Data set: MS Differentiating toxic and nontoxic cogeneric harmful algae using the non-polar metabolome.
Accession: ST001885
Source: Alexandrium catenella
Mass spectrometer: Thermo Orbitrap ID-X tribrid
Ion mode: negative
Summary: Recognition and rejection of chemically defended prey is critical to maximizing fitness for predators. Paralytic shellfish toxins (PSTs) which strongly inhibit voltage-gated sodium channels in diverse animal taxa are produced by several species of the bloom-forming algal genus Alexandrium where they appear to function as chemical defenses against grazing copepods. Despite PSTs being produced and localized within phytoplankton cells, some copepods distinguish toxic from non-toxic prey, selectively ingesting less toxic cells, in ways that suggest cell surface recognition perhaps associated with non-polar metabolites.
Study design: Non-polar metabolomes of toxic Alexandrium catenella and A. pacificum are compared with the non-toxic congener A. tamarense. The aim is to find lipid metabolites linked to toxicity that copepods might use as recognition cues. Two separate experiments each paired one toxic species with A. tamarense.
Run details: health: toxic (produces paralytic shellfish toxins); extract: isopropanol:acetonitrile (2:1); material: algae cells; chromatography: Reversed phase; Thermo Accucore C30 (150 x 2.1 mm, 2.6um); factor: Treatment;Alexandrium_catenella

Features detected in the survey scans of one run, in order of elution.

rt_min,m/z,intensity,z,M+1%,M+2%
4.09,963.603,1.5e5,-,-,-
4.09,1594.114,1.5e5,-,-,-
4.09,745.482,8.3e4,-,-,-
4.09,545.026,8.3e4,-,-,-
4.10,1588.036,4.6e5,1,103,55
4.10,882.559,2.7e5,1,43,-
4.10,797.516,2.6e5,-,-,-
4.10,1448.033,1.4e5,1,82,69
4.10,667.526,1.1e5,1,50,-
4.10,1593.111,8.9e4,-,-,-
4.11,731.489,4.6e5,1,53,22
4.11,759.518,4.5e5,1,40,16
4.11,1381.006,2.9e5,1,104,48
4.11,495.454,2.3e5,1,49,-
4.11,231.932,1.5e5,-,-,-
4.11,1041.545,1.2e5,1,98,-
4.11,719.466,1.2e5,1,51,72
4.11,969.524,1.0e5,-,-,-
4.11,841.513,8.8e4,-,-,-
4.11,1048.505,8.7e4,1,105,-
4.12,195.811,5.2e5,-,-,-
4.12,971.503,4.7e5,1,81,16
4.12,689.488,3.2e5,1,38,-
4.12,199.805,2.8e5,-,-,-
4.12,1009.591,2.4e5,1,69,28
4.12,774.500,1.8e5,-,-,-
4.12,651.532,1.7e5,-,-,-
4.12,991.581,1.4e5,-,-,-
4.12,929.490,1.4e5,1,64,-
4.12,933.539,9.0e4,-,-,-
4.12,481.013,8.6e4,-,-,-
4.12,172.830,2.5e5,-,-,-
4.12,170.833,2.4e5,-,-,-
4.12,1151.956,1.9e5,1,103,38
4.12,200.859,1.7e5,-,-,-
4.12,168.836,1.6e5,-,-,-
4.12,600.440,1.4e5,-,-,-
4.12,915.513,1.3e5,-,-,-
4.12,811.514,1.2e5,-,-,-
4.12,1250.955,1.1e5,1,90,-
4.12,995.632,9.8e4,1,74,-
4.12,153.868,9.1e4,-,-,-
4.12,417.000,8.8e4,-,-,-
4.12,172.832,8.7e4,-,-,-
4.12,970.554,8.5e4,-,-,-
4.14,1571.055,2.9e5,1,122,63
4.14,814.525,2.0e5,-,-,-
4.14,1034.525,2.0e5,1,61,-
4.14,1230.982,1.5e5,1,97,-
4.14,1059.592,1.3e5,1,77,-
4.14,880.550,1.2e5,-,-,-
4.14,632.451,1.1e5,-,-,-
4.14,547.022,8.5e4,-,-,-
4.15,889.549,4.0e5,1,73,23
4.15,812.509,3.0e5,1,55,-
4.15,746.467,2.3e5,-,-,-
4.15,817.548,1.9e5,1,53,-
4.15,893.545,1.5e5,1,42,-
4.15,1342.004,1.2e5,1,82,69
4.15,852.548,1.0e5,-,-,-
4.15,724.446,9.1e4,-,-,-
4.16,1600.078,3.6e5,1,71,58
4.16,776.532,2.7e5,-,-,-
4.16,1597.070,1.2e5,1,113,93
4.16,887.518,1.2e5,1,47,-
4.16,370.994,8.9e4,-,-,-
4.17,936.515,3.6e5,1,59,-
4.17,728.507,2.9e5,1,41,-
4.17,1125.714,2.1e5,1,84,39
4.17,678.456,9.2e4,-,-,-
4.17,762.508,9.1e4,1,54,-
4.18,665.511,1.1e5,1,47,-
4.18,764.562,1.1e5,-,-,-
4.18,852.585,8.3e4,-,-,-
4.18,587.013,8.3e4,-,-,-
4.18,551.034,8.2e4,-,-,-
4.19,856.511,1.3e5,1,35,-
4.20,704.488,1.5e5,-,-,-
4.21,861.560,3.5e5,1,53,18
4.21,583.414,1.3e5,-,-,-
4.21,1177.766,9.9e4,-,-,-
4.21,915.546,9.5e4,1,85,-
4.21,726.580,8.6e4,-,-,-
4.21,719.558,8.2e4,-,-,-
4.22,764.568,2.9e5,1,64,-
4.22,838.551,1.9e5,1,42,-
4.22,1178.831,1.0e5,1,87,-
4.22,906.556,9.0e4,1,63,-
4.22,385.010,8.9e4,-,-,-
4.23,800.545,3.3e5,1,67,34
4.23,792.561,2.8e5,1,34,-
4.23,924.552,1.8e5,1,68,-
4.23,688.477,1.6e5,-,-,-
4.23,946.549,1.3e5,1,54,-
4.24,724.573,5.2e5,1,45,-
4.24,908.611,2.3e5,1,45,-
4.24,963.585,1.1e5,1,67,-
4.24,1029.597,8.2e4,-,-,-
4.24,620.489,4.1e5,1,30,-
4.24,1231.716,2.5e5,1,74,33
